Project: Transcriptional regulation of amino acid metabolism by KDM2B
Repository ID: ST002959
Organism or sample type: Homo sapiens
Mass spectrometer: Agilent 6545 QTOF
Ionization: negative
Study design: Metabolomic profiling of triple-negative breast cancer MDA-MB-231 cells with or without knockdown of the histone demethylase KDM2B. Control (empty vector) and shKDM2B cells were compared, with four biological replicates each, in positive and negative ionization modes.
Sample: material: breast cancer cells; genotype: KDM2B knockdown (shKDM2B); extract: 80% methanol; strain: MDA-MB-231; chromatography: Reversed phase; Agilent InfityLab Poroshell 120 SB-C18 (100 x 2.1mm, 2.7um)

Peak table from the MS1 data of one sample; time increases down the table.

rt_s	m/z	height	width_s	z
838	407.0139	6.3e4	6	-
838	284.9977	4.7e4	15	-
838	653.0464	3.8e4	39	-
838	517.0117	1.2e5	107	-
838	322.9933	1.1e5	10	-
838	599.0356	5.2e4	13	-
838	639.0295	4.6e4	19	-
838	677.0251	4.2e4	44	-
839	569.0239	1.8e5	89	-
839	625.0528	5.9e4	47	-
839	160.9755	4.8e4	4	-
839	314.9881	4.4e4	19	-
839	691.0426	4.1e4	15	-
839	481.0306	1.1e5	21	-
839	603.0475	4.0e4	8	-
839	328.1668	3.5e4	8	-
840	162.0187	1.1e5	4	-
840	162.9815	5.9e4	14	-
840	336.1458	5.5e4	4	-
841	287.2232	1.6e5	12	1
841	354.9998	1.1e5	6	-
841	257.1759	7.8e4	5	-
841	329.0036	6.0e4	29	-
841	344.9971	5.4e4	18	-
841	673.0521	4.0e4	58	-
841	709.0313	3.9e4	41	-
842	551.0325	1.8e5	80	-
842	447.0080	1.1e5	43	-
842	545.0417	8.5e4	14	-
842	525.0175	8.1e4	66	-
842	571.0409	6.4e4	81	-
843	299.1869	8.2e4	7	1
843	463.0014	7.9e4	40	-
843	595.0217	6.2e4	6	-
843	635.0143	3.6e4	17	-
843	299.0153	3.6e4	25	-
844	269.1760	6.3e4	4	-
844	649.0331	4.4e4	66	-
844	161.0444	6.1e4	15	-
845	355.0203	9.4e4	5	-
846	479.0142	9.3e4	48	-
846	539.0348	7.3e4	107	-
846	267.0102	4.0e4	56	-
846	470.0967	3.4e4	5	-
848	535.0218	8.5e4	9	-
848	575.0150	7.2e4	4	-
849	523.0009	1.6e5	100	-
849	597.0179	1.2e5	96	-
849	493.0112	9.6e4	97	1
849	461.0045	8.7e4	55	-
849	585.0183	8.1e4	105	-
849	540.9916	6.4e4	5	-
849	188.9322	3.8e4	8	-
849	689.0247	3.5e4	21	-
849	238.9946	3.5e4	57	-
849	354.9999	1.1e5	9	-
849	265.1419	9.6e4	5	-
849	427.0017	8.1e4	53	-
849	645.0165	3.4e4	2	-
850	346.1773	6.4e4	4	-
850	470.1245	4.4e4	4	-
850	639.0281	4.0e4	9	-
851	424.1188	2.8e5	4	1
851	416.9981	9.9e4	32	-
852	513.0180	9.5e4	54	-
852	449.0054	8.4e4	10	-
852	263.1649	7.9e4	4	-
852	396.9913	5.6e4	7	-
852	283.1915	4.7e4	9	-
852	293.0688	4.2e4	29	-
853	285.2071	8.5e4	5	1
853	577.0123	8.3e4	15	-
853	329.1970	4.4e4	8	-
854	384.9918	5.7e4	13	-
854	267.1155	5.5e4	11	-
855	538.0205	3.7e4	54	-
855	297.1166	1.8e5	6	1
855	365.0045	4.7e4	11	-
856	301.1661	4.8e4	3	-
856	451.0388	8.4e4	13	-
856	403.0021	6.7e4	5	-
856	381.0173	6.1e4	20	-
856	459.2026	5.3e4	5	1
856	356.9986	5.2e4	70	-
857	587.0137	1.5e5	79	-
857	527.0143	9.2e4	105	-
857	645.0178	3.9e4	5	-
858	313.2386	3.9e4	5	-
858	545.0417	8.8e4	21	-
858	609.0376	5.2e4	10	-
859	453.2867	1.7e5	5	1
859	611.0343	9.8e4	85	-
859	553.0124	7.8e4	99	1
859	377.0037	4.6e4	9	-
859	327.1640	1.3e5	17	-
859	339.1632	1.2e5	9	-
859	392.9976	7.4e4	45	-
859	643.0420	7.2e4	44	-
859	645.0390	4.5e4	11	-
860	601.0302	1.5e5	79	-
860	449.0239	8.7e4	9	-
860	595.0218	6.5e4	13	-
860	259.1915	4.6e4	5	-
860	301.2023	3.6e4	6	-
860	314.9883	3.5e4	14	-
860	278.0517	3.5e4	5	-
860	201.1491	2.6e5	5	1
860	279.0535	1.3e5	265	-
860	549.0173	1.1e5	100	1
860	405.0168	1.1e5	37	1
860	567.0076	9.0e4	76	-
860	509.0242	7.7e4	7	-
860	507.0263	6.5e4	19	-
860	571.0407	6.1e4	15	-
860	657.0598	4.9e4	42	-
860	160.9754	4.6e4	12	-
860	345.0614	4.4e4	5	-
860	621.0383	4.4e4	23	-
861	555.0072	1.6e5	85	1
861	481.0116	8.6e4	6	-
861	593.0450	8.3e4	86	-
861	227.1647	7.5e4	6	-
861	349.0560	6.4e4	15	-
861	639.0688	3.7e4	15	-
861	524.0048	3.7e4	22	-
861	570.0269	3.7e4	60	-
861	535.0214	9.5e4	4	-
861	572.9996	8.3e4	94	-
861	647.0137	8.0e4	24	-
861	396.9913	5.3e4	11	-
861	607.0218	5.1e4	46	-
862	395.2443	9.5e4	4	1
862	521.0051	8.9e4	93	-
862	577.0123	7.3e4	56	-
862	333.0375	5.0e4	12	-
863	372.9907	1.2e5	3	-
863	187.0425	6.3e4	44	-
863	603.0076	6.2e4	57	-
863	365.0239	4.6e4	40	-
864	623.0360	4.5e4	3	-
865	615.0484	9.7e4	66	-
865	283.1916	5.9e4	8	-
865	442.9959	5.6e4	8	-
865	352.9847	4.9e4	5	-
865	671.0353	4.3e4	63	-
866	390.2397	9.0e4	4	-
866	609.0194	5.9e4	66	-
866	357.2281	5.1e4	10	-
866	429.0170	6.2e4	8	-
866	331.2488	4.9e4	4	-
867	453.2867	2.7e5	4	1
867	241.1445	5.9e4	8	-
868	285.2070	1.3e5	8	1
868	619.0212	1.2e5	87	-
868	447.1346	1.2e5	5	1
868	575.0153	7.7e4	50	-
868	647.0554	7.1e4	23	-
868	675.0495	5.8e4	64	-
868	301.1214	3.8e4	6	-
868	651.0285	1.0e5	79	-
868	229.1806	9.4e4	4	-
868	629.0256	8.9e4	82	-
868	418.9950	6.6e4	6	-
868	461.0230	6.5e4	5	-
868	667.0218	3.6e4	37	-
869	249.1496	7.9e4	3	-
869	509.0242	7.2e4	4	-
869	595.0421	6.8e4	53	1
869	213.1494	4.9e4	5	-
869	371.0148	4.2e4	5	-
869	192.9283	3.7e4	13	-
870	451.0023	7.5e4	10	-
870	540.9916	7.1e4	24	-
870	589.0318	6.6e4	112	-
870	595.0211	6.6e4	4	-
870	679.0604	5.2e4	8	-
870	361.0098	5.0e4	3	-
871	633.0370	1.1e5	61	-
871	351.1817	9.3e4	6	1
871	661.0318	8.3e4	49	-
871	443.0135	6.2e4	28	-
871	571.0011	5.4e4	9	-
871	285.0003	4.2e4	38	-
871	677.0233	3.7e4	11	-
871	329.1968	8.3e4	4	-
871	293.1399	6.8e4	8	-
871	430.9943	6.0e4	6	-
871	571.0403	5.1e4	7	-
871	374.9892	4.4e4	9	-
871	376.9852	4.2e4	8	-
871	645.0168	3.8e4	5	-
872	289.0870	2.2e5	5	-
872	464.9989	7.8e4	19	-
872	539.0152	6.1e4	10	-
872	407.0778	1.5e5	4	1
872	360.9906	4.6e4	4	-
873	529.0110	8.3e4	10	-
873	481.0112	8.1e4	48	1
873	607.0206	6.9e4	54	-
873	679.0208	6.5e4	32	-
873	639.0284	5.0e4	14	-
873	394.2960	4.9e4	4	-
873	641.0254	4.4e4	36	-
873	363.0073	3.9e4	14	-
874	449.0052	8.0e4	50	-
874	507.0068	7.9e4	13	-
874	665.0441	7.8e4	63	-
874	509.0051	7.0e4	10	-
874	238.0717	6.0e4	5	-
874	385.0108	5.7e4	17	-
874	659.0141	3.7e4	5	-
874	455.0971	2.6e5	4	1
874	454.1000	1.6e5	4	-
874	411.0893	1.2e5	3	1
874	563.0331	9.6e4	77	-
874	529.0312	9.2e4	13	-
874	613.0316	7.6e4	66	-
874	371.0538	6.5e4	3	-
874	229.1440	5.6e4	4	-
874	645.0383	5.5e4	27	-
875	417.0591	2.1e5	3	1
875	301.2023	1.3e5	4	1
875	535.0205	7.4e4	6	-
875	255.1963	7.2e4	4	-
875	365.0046	3.6e4	9	-
876	545.0056	7.3e4	5	-
876	301.0122	3.8e4	11	-
877	428.9982	5.9e4	38	-
878	464.3028	1.3e5	4	1
878	315.1818	7.1e4	5	1
878	300.9915	3.7e4	3	-
878	282.9814	5.7e4	3	-
879	396.9913	4.6e4	22	-
879	489.0166	6.8e4	17	-
879	415.0023	6.0e4	12	-
879	406.9952	4.8e4	54	-
879	384.9918	4.2e4	15	-
879	278.0515	4.1e4	9	-
880	439.1190	5.0e4	4	1
880	361.0108	4.3e4	58	-
881	470.9885	5.5e4	4	-
881	376.9855	3.9e4	2	-
881	416.9983	8.4e4	26	-
881	497.0244	7.0e4	19	-
881	447.0080	6.4e4	13	-
881	411.0073	5.8e4	36	-
881	571.0405	5.6e4	4	-
882	451.0023	6.4e4	57	-
882	423.2400	6.1e4	4	1
882	521.0241	5.4e4	3	-
882	301.0121	4.3e4	28	-
882	362.9888	3.5e4	5	-
883	341.1790	1.6e5	9	1
883	599.0152	9.3e4	83	-
883	529.0110	8.3e4	27	-
883	353.1358	6.3e4	4	1
883	397.1086	6.3e4	4	1
883	509.0243	5.9e4	6	-
883	377.0045	3.9e4	17	-
884	313.2391	1.3e5	13	1
884	287.2232	1.1e5	11	1
884	471.0079	7.9e4	4	-
884	697.0496	7.4e4	67	-
884	535.0202	6.8e4	3	-
884	439.0012	6.3e4	21	-
884	458.9898	4.9e4	24	-
884	241.1810	4.7e4	4	-
884	667.0215	3.6e4	31	-
884	581.0237	8.8e4	119	-
884	509.0051	6.4e4	40	-
884	431.0146	6.2e4	36	-
884	463.0204	5.5e4	6	-
885	103.0230	9.3e4	8	-
886	621.0372	4.7e4	36	-
886	394.9948	4.4e4	7	-
886	639.0279	4.4e4	22	-
886	609.0344	4.0e4	4	-
887	521.0042	7.2e4	26	-
887	711.0276	6.2e4	50	-
887	543.0272	6.1e4	11	-
887	161.0444	5.3e4	50	-
887	434.9888	4.4e4	4	-
887	495.0074	7.6e4	24	-
887	561.0174	7.4e4	5	-
887	535.0021	7.4e4	35	-
887	647.0137	7.1e4	25	-
887	627.0491	6.1e4	40	-
887	623.0354	4.7e4	22	-
887	324.9912	3.5e4	5	-
888	507.0075	6.3e4	3	-
888	329.1969	5.5e4	6	-
888	335.0728	5.3e4	4	-
888	283.1915	1.4e5	6	1
888	102.9554	8.9e4	4	-
888	635.0147	5.2e4	76	-
888	415.0223	4.3e4	6	-
888	352.9854	3.8e4	4	-
888	659.0142	3.5e4	12	-
889	357.2284	2.1e5	9	1
889	637.0116	9.4e4	79	-
889	533.0059	8.3e4	9	-
889	693.0386	6.9e4	47	-
889	545.0236	5.9e4	5	-
889	444.9930	4.5e4	5	-
889	370.9947	4.0e4	11	-
889	707.0542	3.6e4	60	-
889	761.0247	3.5e4	8	-
890	539.0151	6.5e4	31	-
890	497.0053	5.9e4	10	-
890	725.0441	3.9e4	20	-
890	374.9899	3.5e4	4	-
890	464.9990	5.9e4	8	-
891	287.1217	2.4e5	7	-
891	617.0260	5.8e4	103	-
891	571.0203	5.4e4	3	-
891	201.1491	4.5e4	5	-
891	677.0460	3.9e4	30	-
891	561.0362	7.4e4	5	1
891	701.0222	6.5e4	55	-
891	286.9967	3.8e4	18	-
892	103.0230	9.0e4	8	-
892	163.0387	7.3e4	62	-
892	343.2128	6.5e4	9	-
892	435.0076	5.1e4	17	-
892	371.0149	3.9e4	9	-
893	565.0119	8.5e4	6	-
893	366.9814	6.1e4	2	-
893	511.1407	3.7e4	4	-
894	465.0178	6.7e4	5	-
894	541.0119	5.8e4	5	-
894	334.9953	4.4e4	4	-
894	283.0008	4.0e4	106	-
894	757.0498	3.9e4	44	-
894	647.0558	7.1e4	7	-
894	503.0144	6.6e4	8	-
895	615.0481	7.7e4	13	-
896	605.0041	9.1e4	87	-
896	533.0059	7.6e4	4	-
896	545.0236	7.1e4	6	-
896	715.0409	6.9e4	36	-
896	591.0283	6.4e4	75	-
896	679.0598	5.9e4	4	-
896	631.0212	5.8e4	74	-
896	339.2003	4.6e4	42	-
896	543.0280	5.7e4	9	1
896	335.0727	4.8e4	6	-
896	381.0180	4.5e4	31	-
896	478.9960	4.4e4	5	-
897	393.0980	1.2e5	4	1
897	333.0781	1.1e5	7	-
897	415.0210	4.0e4	6	-
898	507.0069	5.5e4	38	-
898	249.1528	6.5e4	9	-
898	377.2574	4.5e4	5	-
899	625.0523	4.6e4	21	-
899	669.0166	8.2e4	55	-
899	497.0061	5.4e4	7	-
899	695.0338	4.3e4	14	-
900	502.9950	6.3e4	31	-
900	525.0175	6.0e4	11	-
900	459.0089	3.6e4	6	-
900	561.0172	7.4e4	21	-
900	663.0295	4.7e4	43	-
901	285.1259	2.1e5	7	1
901	540.9912	5.6e4	5	-
902	180.8987	7.3e4	229	-
902	511.0207	5.8e4	8	-
902	571.0213	5.1e4	40	-
902	357.2291	3.9e4	5	-
902	673.0315	3.9e4	25	-
902	659.0142	3.7e4	8	-
903	311.2232	9.4e4	6	1
903	341.1790	9.3e4	19	1
903	315.1818	4.8e4	5	-
903	343.1587	4.7e4	3	-
903	445.0108	4.2e4	32	-
903	681.0164	3.6e4	12	-
903	241.1809	5.0e4	5	-
903	385.0112	3.7e4	55	-
904	287.2232	8.1e4	7	-
904	192.9283	4.6e4	29	-
904	471.0079	5.0e4	20	-
904	603.0069	4.2e4	32	-
905	533.0059	6.0e4	5	1
905	419.0324	5.1e4	59	-
905	617.0039	4.7e4	20	-
905	557.0053	3.9e4	7	-
906	545.0236	5.1e4	9	-
906	184.9831	4.4e4	3	-
906	500.9994	5.3e4	7	-
906	160.9755	5.0e4	6	-
906	348.0598	4.5e4	139	-
906	396.9915	3.9e4	11	-
906	649.0102	5.2e4	21	-
906	497.0060	5.1e4	5	-
906	353.1801	4.9e4	11	-
906	579.0083	4.5e4	4	-
906	238.0371	3.5e4	51	-
907	345.1691	9.1e4	4	1
907	654.9995	5.2e4	50	-
